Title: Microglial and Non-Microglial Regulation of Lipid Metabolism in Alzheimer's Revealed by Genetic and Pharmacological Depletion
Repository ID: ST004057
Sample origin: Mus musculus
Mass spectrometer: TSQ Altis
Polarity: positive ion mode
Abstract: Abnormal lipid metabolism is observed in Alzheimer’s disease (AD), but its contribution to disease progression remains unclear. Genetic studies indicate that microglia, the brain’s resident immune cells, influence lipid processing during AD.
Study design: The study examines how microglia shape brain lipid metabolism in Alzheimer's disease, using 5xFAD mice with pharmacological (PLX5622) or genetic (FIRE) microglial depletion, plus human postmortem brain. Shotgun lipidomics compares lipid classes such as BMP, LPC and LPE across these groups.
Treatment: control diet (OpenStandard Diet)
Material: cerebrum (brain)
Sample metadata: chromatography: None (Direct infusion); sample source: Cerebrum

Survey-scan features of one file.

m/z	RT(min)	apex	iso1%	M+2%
547.4	0.25	1.4e5	-	-
548.3	0.25	9.2e4	-	-
538.3	0.25	6.7e4	-	-
342.2	0.25	6.0e4	-	-
418.5	0.25	4.1e4	-	-
335.1	0.27	1.2e6	-	-
343.2	0.27	7.7e5	16	-
329.2	0.27	5.7e5	-	-
333.2	0.27	3.2e5	18	-
437.2	0.27	2.9e5	-	-
521.4	0.27	1.6e5	-	-
532.4	0.27	1.6e5	-	-
332.2	0.27	1.2e5	-	-
439.2	0.27	7.4e4	42	-
523.3	0.27	6.4e4	-	-
260.1	0.27	4.1e4	-	-
497.9	0.27	2.4e4	-	-
251.1	0.28	6.6e5	-	-
257.1	0.28	4.4e5	-	-
359.2	0.28	2.4e5	-	-
526.4	0.28	1.1e5	-	-
516.4	0.28	1.0e5	-	-
517.3	0.28	9.4e4	-	-
511.3	0.28	6.5e4	-	-
587.3	0.28	6.2e4	-	-
386.4	0.28	5.5e4	-	-
578.4	0.28	4.3e4	-	-
582.5	0.28	3.7e4	-	-
349.2	0.29	4.0e6	21	-
287.1	0.29	1.1e6	13	-
413.3	0.29	3.9e5	-	-
290.1	0.29	2.6e5	-	-
369.2	0.29	2.4e5	27	-
448.3	0.29	2.3e5	-	-
341.2	0.29	2.2e5	-	-
371.2	0.29	1.9e5	38	-
443.3	0.29	1.8e5	-	-
441.3	0.29	1.7e5	36	-
457.3	0.29	1.6e5	-	-
447.3	0.29	1.2e5	-	-
373.2	0.29	1.1e5	-	-
451.3	0.29	1.1e5	-	-
544.3	0.29	1.1e5	-	-
455.3	0.29	9.7e4	-	-
453.2	0.29	8.8e4	-	-
527.2	0.29	8.7e4	-	-
378.3	0.29	8.6e4	-	-
352.2	0.29	8.3e4	-	-
459.3	0.29	7.5e4	-	-
452.3	0.29	7.4e4	-	-
446.4	0.29	6.4e4	-	-
513.5	0.29	3.6e4	-	-
365.2	0.31	1.0e7	20	5
363.3	0.31	1.2e6	-	-
339.2	0.31	5.2e5	11	-
348.2	0.31	3.5e5	-	-
357.2	0.31	3.0e5	22	-
355.2	0.31	2.4e5	-	-
449.3	0.31	2.0e5	37	-
361.2	0.31	1.7e5	-	-
575.4	0.31	1.2e5	-	-
362.3	0.31	1.2e5	-	-
567.3	0.31	9.9e4	-	-
569.4	0.31	9.3e4	-	-
565.4	0.31	9.1e4	-	-
417.2	0.31	7.7e4	-	-
483.2	0.31	6.2e4	-	-
598.6	0.31	5.3e4	-	-
496.4	0.31	4.5e4	-	-
253.1	0.32	3.3e5	17	-
250.1	0.32	2.9e5	-	-
353.2	0.32	2.5e5	21	-
425.3	0.32	2.2e5	-	-
427.2	0.32	1.6e5	-	-
424.2	0.32	7.5e4	-	-
351.2	0.33	3.7e5	-	-
210.1	0.33	2.0e5	-	-
276.2	0.33	9.5e4	-	-
284.1	0.33	8.8e4	-	-
514.3	0.33	4.9e4	-	-
466.4	0.33	4.9e4	-	-
412.5	0.33	4.7e4	-	-
558.8	0.33	4.0e4	-	-
305.1	0.35	1.2e6	-	-
412.1	0.35	7.0e4	-	-
392.2	0.35	6.5e4	-	-
424.9	0.35	5.9e4	-	-
573.7	0.35	4.8e4	-	-
520.1	0.35	2.2e4	-	-
345.2	0.36	2.8e5	-	-
304.2	0.36	2.5e5	-	-
255.1	0.36	2.4e5	-	-
347.2	0.36	1.9e5	-	-
479.4	0.36	1.5e5	-	-
481.3	0.36	1.5e5	45	-
518.3	0.36	1.2e5	-	-
529.3	0.36	1.0e5	-	-
533.3	0.36	9.4e4	-	-
480.4	0.36	9.2e4	-	-
536.4	0.36	8.6e4	-	-
